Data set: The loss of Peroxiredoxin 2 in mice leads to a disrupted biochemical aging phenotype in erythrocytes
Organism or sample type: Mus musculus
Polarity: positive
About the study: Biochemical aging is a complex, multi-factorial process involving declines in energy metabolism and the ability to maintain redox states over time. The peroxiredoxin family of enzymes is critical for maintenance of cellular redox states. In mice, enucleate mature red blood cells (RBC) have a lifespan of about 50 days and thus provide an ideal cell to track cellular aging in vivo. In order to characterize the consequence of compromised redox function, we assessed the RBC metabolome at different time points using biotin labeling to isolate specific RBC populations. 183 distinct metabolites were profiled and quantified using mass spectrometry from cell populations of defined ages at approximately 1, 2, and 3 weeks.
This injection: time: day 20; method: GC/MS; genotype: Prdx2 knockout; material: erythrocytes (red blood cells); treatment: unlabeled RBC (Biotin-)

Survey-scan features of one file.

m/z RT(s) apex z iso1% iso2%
114.7 285 4.9e5 - - -
170.0 287 4.9e5 1 17 -
75.0 291 1.0e6 - - -
67.1 291 8.2e5 1 10 -
55.1 291 7.7e5 - - -
81.2 291 5.6e5 - - -
72.5 291 4.6e5 - - -
82.1 292 8.2e5 - - -
59.1 292 3.8e5 - - -
83.1 292 3.5e5 - - -
143.1 293 1.9e6 1 13 6
188.2 293 3.3e5 1 21 -
204.2 295 5.8e5 1 21 -
176.1 295 5.5e5 1 18 8
66.1 295 4.6e5 - - -
73.0 295 9.2e6 1 8 10
102.1 295 8.9e6 1 11 4
147.1 295 4.3e6 1 15 9
101.2 295 6.8e5 - - -
59.1 295 5.4e5 - - -
146.1 295 4.2e5 - - -
72.1 296 6.0e5 - - -
188.2 301 6.3e5 1 19 8
130.1 301 6.8e5 1 17 10
72.2 301 4.0e5 - - -
174.2 301 3.6e5 1 20 -
158.2 305 3.9e5 1 9 6
191.2 308 5.4e5 - - -
72.3 319 5.0e5 - - -
146.6 319 3.5e5 - - -
91.1 319 3.5e6 - - -
92.1 319 2.4e6 1 6 2
147.1 319 1.6e6 - - -
148.1 319 1.3e6 1 18 2
65.1 319 4.1e5 - - -
78.1 319 3.5e5 - - -
77.0 319 5.3e5 - - -
105.0 319 3.4e5 - - -
147.1 325 1.2e6 - - -
336.2 325 3.7e5 1 37 -
73.0 325 4.9e6 1 10 12
221.1 325 1.8e6 1 23 16
248.1 325 6.2e5 1 25 15
225.2 325 5.0e5 1 25 10
56.1 327 6.2e5 - - -
99.2 327 4.8e5 - - -
70.1 327 5.0e5 - - -
84.1 327 4.6e5 - - -
126.1 327 1.6e6 1 14 -
71.1 327 7.0e5 - - -
102.1 332 5.8e5 1 14 5
176.1 332 3.8e5 1 15 13
248.1 334 6.9e5 1 21 12
72.4 334 6.0e5 - - -
226.1 334 3.7e5 - - -
73.1 334 3.7e6 1 11 -
221.1 334 2.1e6 1 26 14
225.1 334 1.3e6 - - -
147.1 334 1.2e6 1 18 10
72.1 334 5.9e5 - - -
77.0 334 4.9e5 - - -
188.2 334 3.3e5 - - -
174.2 338 4.0e5 1 14 -
73.0 338 4.5e6 1 12 -
147.1 338 2.1e6 1 19 8
72.3 338 7.1e5 - - -
192.2 338 5.9e5 1 21 9
151.1 338 4.9e5 - - -
174.0 338 3.7e5 1 15 -
103.1 338 3.4e5 - - -
100.1 342 7.2e5 1 13 3
211.1 348 4.0e5 1 19 9
174.1 349 7.9e5 1 22 5
147.1 359 2.0e6 1 14 8
189.1 360 9.2e5 1 24 15
171.2 360 3.5e5 - - -
146.2 360 3.8e5 - - -
169.8 368 3.4e5 - - -
297.4 371 6.4e6 - - -
72.0 371 4.7e6 - - -
296.3 371 3.5e6 - - -
293.9 371 8.6e5 - - -
177.0 371 6.7e5 - - -
311.6 371 6.5e5 - - -
281.2 371 4.1e5 - - -
299.1 371 1.9e8 1 22 12
73.0 371 6.7e7 1 9 7
314.1 371 2.3e7 1 24 12
133.0 371 1.4e7 1 14 30
283.1 371 1.1e7 1 21 14
207.1 371 1.1e7 1 18 20
211.0 371 9.1e6 1 14 9
193.0 371 6.9e6 1 20 22
147.1 371 6.6e6 - - -
191.1 371 6.3e6 - - -
225.1 371 4.8e6 1 21 29
131.0 371 3.1e6 - - -
313.2 371 2.7e6 - - -
59.1 371 2.4e6 1 11 28
205.1 371 2.3e6 - - -
115.0 371 2.3e6 - - -
77.0 371 2.0e6 - - -
189.1 371 2.0e6 - - -
181.0 371 2.0e6 1 14 28
312.5 371 1.9e6 - - -
192.1 371 1.8e6 - - -
119.0 371 1.8e6 - - -
137.0 371 1.4e6 1 10 9
103.0 371 1.4e6 - - -
221.1 371 1.4e6 - - -
151.0 371 1.3e6 1 12 15
148.1 371 1.3e6 - - -
121.0 371 1.3e6 1 15 30
105.0 371 1.2e6 1 15 29
117.0 371 1.2e6 - - -
190.1 371 1.1e6 - - -
71.1 371 1.1e6 - - -
210.2 371 1.1e6 - - -
269.1 371 1.0e6 1 23 16
179.1 371 8.9e5 - - -
165.0 371 7.6e5 - - -
293.3 371 7.3e5 - - -
267.1 371 7.0e5 - - -
149.1 371 6.7e5 - - -
282.0 371 6.5e5 - - -
58.1 371 6.3e5 - - -
163.1 371 5.9e5 - - -
253.0 371 5.6e5 - - -
70.1 371 5.5e5 - - -
57.1 371 5.4e5 - - -
292.5 371 5.2e5 - - -
167.0 371 5.1e5 1 17 17
116.0 371 5.0e5 - - -
118.1 371 4.7e5 - - -
224.1 371 4.3e5 - - -
145.1 371 4.3e5 - - -
223.2 371 4.3e5 - - -
311.1 371 4.0e5 - - -
89.1 371 3.9e5 - - -
268.1 371 3.9e5 - - -
120.1 371 3.8e5 - - -
222.1 371 3.8e5 - - -
188.2 371 3.6e5 - - -
104.0 371 3.6e5 - - -
178.0 371 3.4e5 - - -
87.1 371 3.4e5 - - -
176.2 371 3.3e5 - - -
91.1 372 4.0e6 - - -
92.1 372 2.8e6 1 11 2
206.1 372 1.2e6 - - -
162.1 372 1.1e6 - - -
294.7 372 9.5e5 - - -
146.3 372 6.1e5 - - -
65.1 372 4.1e5 - - -
78.1 372 3.9e5 - - -
90.0 372 3.8e5 - - -
204.2 372 3.6e5 - - -
55.1 372 3.4e5 - - -
158.1 372 4.2e5 - - -
70.1 373 9.0e5 - - -
170.2 374 5.0e5 - - -
142.1 386 3.1e6 1 18 5
73.0 386 2.3e6 1 11 -
141.2 386 3.9e5 - - -
174.3 389 3.4e5 - - -
147.1 393 1.3e6 1 15 7
207.1 405 1.5e6 - - -
73.0 405 2.3e6 1 10 -
208.1 406 3.3e5 - - -
144.1 407 4.1e5 1 18 -
73.0 414 5.6e6 1 10 17
204.2 414 5.4e6 1 19 9
218.1 414 3.6e6 1 22 10
147.1 414 1.4e6 1 18 10
100.0 414 6.9e5 1 15 -
203.2 414 5.7e5 - - -
188.1 414 5.6e5 - - -
278.2 414 4.4e5 1 19 16
100.1 415 6.0e5 - - -
241.1 415 4.0e6 1 23 7
256.2 415 7.2e5 - - -
240.4 415 5.0e5 - - -
255.3 415 3.9e5 - - -
113.1 415 3.8e5 - - -
216.2 422 5.1e5 1 17 6
75.0 422 3.6e5 - - -
72.1 422 3.4e5 - - -
73.0 426 2.1e6 1 13 -
218.2 426 9.1e5 - - -
219.2 426 8.6e5 1 20 15
117.0 426 6.9e5 1 3 -
126.1 444 3.4e6 1 9 -
72.2 465 3.4e5 - - -
146.4 468 5.7e5 - - -
147.1 469 1.6e6 1 15 10
151.1 469 4.9e5 1 10 7
91.1 470 4.0e6 - - -
92.1 470 3.4e6 1 11 1
190.2 470 1.0e6 1 17 3
57.1 470 6.3e5 - - -
72.5 470 5.0e5 - - -
105.1 470 3.8e5 - - -
73.1 470 1.5e6 - - -
281.1 470 5.3e5 - - -
77.1 470 3.8e5 - - -
73.0 473 2.5e6 1 11 18
147.1 473 1.5e6 1 16 9
233.2 473 3.7e5 1 21 18
196.1 484 9.1e6 1 17 5
77.0 484 5.7e5 - - -
72.2 484 3.8e5 - - -
270.3 484 3.7e5 - - -
73.0 485 4.5e6 1 10 11
195.2 485 9.5e5 - - -
194.2 485 3.3e5 - - -
232.1 487 7.8e6 1 17 6
218.2 487 1.5e6 1 16 10
202.1 487 5.7e5 1 24 27
188.2 487 5.3e5 - - -
72.0 487 4.3e5 - - -
73.0 487 7.3e6 1 10 12
100.1 487 1.1e6 1 13 6
230.9 487 5.6e5 - - -
155.0 489 3.6e5 - - -
156.1 489 8.0e6 1 13 4
73.0 489 4.7e6 - - -
147.1 489 1.5e6 - - -
230.2 489 7.1e5 - - -
258.2 489 5.5e5 1 30 12
71.8 489 3.7e5 - - -
148.1 489 3.3e5 - - -
73.0 503 8.6e5 1 13 -
115.1 503 5.1e5 1 15 12
73.1 528 1.7e6 - - -
142.2 528 1.4e6 1 17 8
70.1 528 8.6e5 1 10 -
73.1 529 4.0e6 1 10 22
246.2 529 3.8e6 1 21 11
128.1 529 1.4e6 - - -
156.1 529 6.6e5 - - -
245.4 529 5.5e5 - - -
72.0 529 4.0e5 - - -
100.1 529 3.8e5 - - -
230.1 529 3.5e5 1 15 21
129.1 529 3.3e5 - - -
147.1 530 1.4e6 1 17 16
84.1 530 3.9e5 1 9 11
451.0 545 7.0e5 1 48 19
73.1 545 7.3e5 - - -
133.1 558 3.3e5 - - -
92.1 558 3.1e6 1 8 1
91.1 558 3.0e6 - - -
218.3 558 8.8e5 1 20 5
221.2 561 7.5e5 - - -
73.0 561 4.9e6 1 9 11
277.2 561 3.7e6 1 24 8
292.3 561 1.5e6 1 23 8
57.1 561 8.7e5 1 7 9
72.1 561 3.6e5 - - -
73.1 565 1.5e6 - - -
84.1 565 1.2e6 1 7 3
156.2 565 9.8e5 1 13 6
72.5 565 3.5e5 - - -
73.0 574 5.9e6 1 10 15
227.2 574 3.6e6 1 23 14
147.1 574 2.9e6 1 13 9
203.2 574 1.9e6 1 20 10
317.2 574 1.1e6 1 31 24
216.2 574 7.6e5 1 22 23
156.2 574 6.6e5 - - -
72.1 574 4.4e5 - - -
155.3 574 3.6e5 - - -
226.4 574 3.5e5 - - -
146.1 574 3.4e5 - - -
128.1 574 7.7e5 - - -
126.1 574 5.2e5 1 16 -
271.2 583 1.2e7 1 21 6
115.9 583 1.0e6 - - -
270.3 583 8.4e5 - - -
227.3 583 6.7e5 1 24 13
243.2 583 5.2e5 - - -
81.1 583 5.0e5 - - -
187.2 583 3.9e5 1 17 -
128.1 583 3.6e5 - - -
73.0 583 2.1e7 - - -
75.0 583 1.3e7 1 8 5
117.0 583 1.1e7 1 12 6
129.0 583 6.5e6 1 17 -
132.1 583 3.9e6 1 18 7
55.1 583 3.3e6 - - -
74.1 583 3.2e6 - - -
145.1 583 3.1e6 1 16 -
131.1 583 2.7e6 - - -
69.1 583 1.3e6 - - -
57.1 583 9.3e5 - - -
61.0 583 6.8e5 1 9 7
95.1 583 6.4e5 - - -
201.3 583 6.1e5 1 15 6
56.1 583 6.0e5 - - -
71.2 583 5.9e5 - - -
83.1 583 5.1e5 - - -
97.1 583 4.6e5 - - -
144.1 583 4.4e5 - - -
67.1 583 4.4e5 - - -
98.1 583 4.3e5 - - -
59.1 583 4.3e5 - - -
143.2 583 4.1e5 - - -
70.1 583 3.9e5 - - -
58.1 583 3.6e5 - - -
54.2 583 3.3e5 - - -
72.2 583 1.5e6 - - -
299.2 584 9.4e5 1 17 13
357.2 584 5.2e5 1 36 20
253.1 590 5.9e5 1 23 13
73.0 590 1.7e6 - - -
156.1 590 1.2e6 1 16 7
155.2 590 8.0e5 - - -
75.1 590 5.8e5 - - -
315.2 601 3.7e5 1 29 22
299.2 602 1.6e6 - - -
216.7 602 1.4e6 - - -
300.2 602 1.3e6 - - -
225.1 602 1.0e6 - - -
357.2 602 8.2e5 1 26 10
146.0 602 6.7e5 - - -
211.1 602 6.7e5 - - -
301.2 602 5.2e5 - - -
101.1 602 5.0e5 - - -
131.0 602 5.0e5 - - -
387.2 602 4.4e5 1 36 22
130.1 602 4.2e5 - - -
218.1 602 2.6e7 1 17 8
73.0 602 2.4e7 1 10 8
226.1 602 9.9e6 1 23 -
147.1 602 4.2e6 1 17 8
228.1 602 3.6e6 1 16 5
100.0 602 2.3e6 - - -
125.0 602 9.7e5 1 14 -
216.0 602 8.2e5 - - -
59.1 602 7.6e5 - - -
133.1 602 7.1e5 - - -
132.1 602 5.9e5 - - -
224.3 602 5.5e5 - - -
302.2 602 4.8e5 1 31 4
103.1 602 4.3e5 - - -
217.3 602 1.8e6 - - -
257.2 607 6.5e5 1 25 12
72.6 607 5.3e5 - - -
73.1 607 2.0e6 1 12 -
142.1 607 8.8e5 - - -
174.2 607 4.3e5 1 19 12
217.2 615 6.2e5 - - -
73.0 620 8.5e5 1 12 -
75.0 620 3.4e5 - - -
73.0 631 2.1e6 1 8 -
204.1 633 6.6e6 1 18 8
73.0 633 4.4e6 1 8 11
147.1 633 1.5e6 1 15 8
191.1 633 1.5e6 1 16 13
217.1 633 1.4e6 1 24 12
203.3 633 6.8e5 - - -
189.2 633 4.0e5 - - -
72.5 634 7.7e5 - - -
92.1 636 3.2e6 1 10 2
91.1 636 2.9e6 - - -
246.3 636 6.1e5 1 21 -
57.1 636 4.5e5 - - -
90.1 636 4.0e5 - - -
105.1 636 3.5e5 1 15 6
133.2 636 3.3e5 - - -
73.1 638 1.1e6 1 12 -
191.2 638 5.2e5 - - -
189.2 638 3.7e5 - - -
204.2 638 3.4e5 - - -
73.0 644 5.9e6 1 11 6
174.2 644 3.6e6 1 21 6
317.3 644 2.8e6 1 33 14
156.1 644 1.7e6 1 19 5
128.1 644 1.2e6 1 14 29
230.1 644 1.0e6 1 20 9
147.1 644 1.0e6 1 18 9
200.2 644 5.2e5 1 16 -
100.1 644 4.4e5 1 15 17
154.2 644 4.2e5 - - -
59.1 644 4.2e5 - - -
316.3 644 4.1e5 - - -
228.2 644 3.8e5 - - -
173.5 644 6.9e5 - - -
86.1 644 3.8e5 - - -
204.2 659 1.3e7 1 21 7
73.0 659 8.5e6 1 8 8
191.2 659 3.5e6 1 19 11
147.1 659 2.4e6 1 12 10
217.2 659 2.2e6 1 26 16
203.2 659 1.2e6 - - -
189.2 659 9.4e5 - - -
129.1 659 7.7e5 1 11 30
190.2 659 6.9e5 - - -
72.0 659 5.5e5 - - -
103.1 659 5.4e5 1 11 12
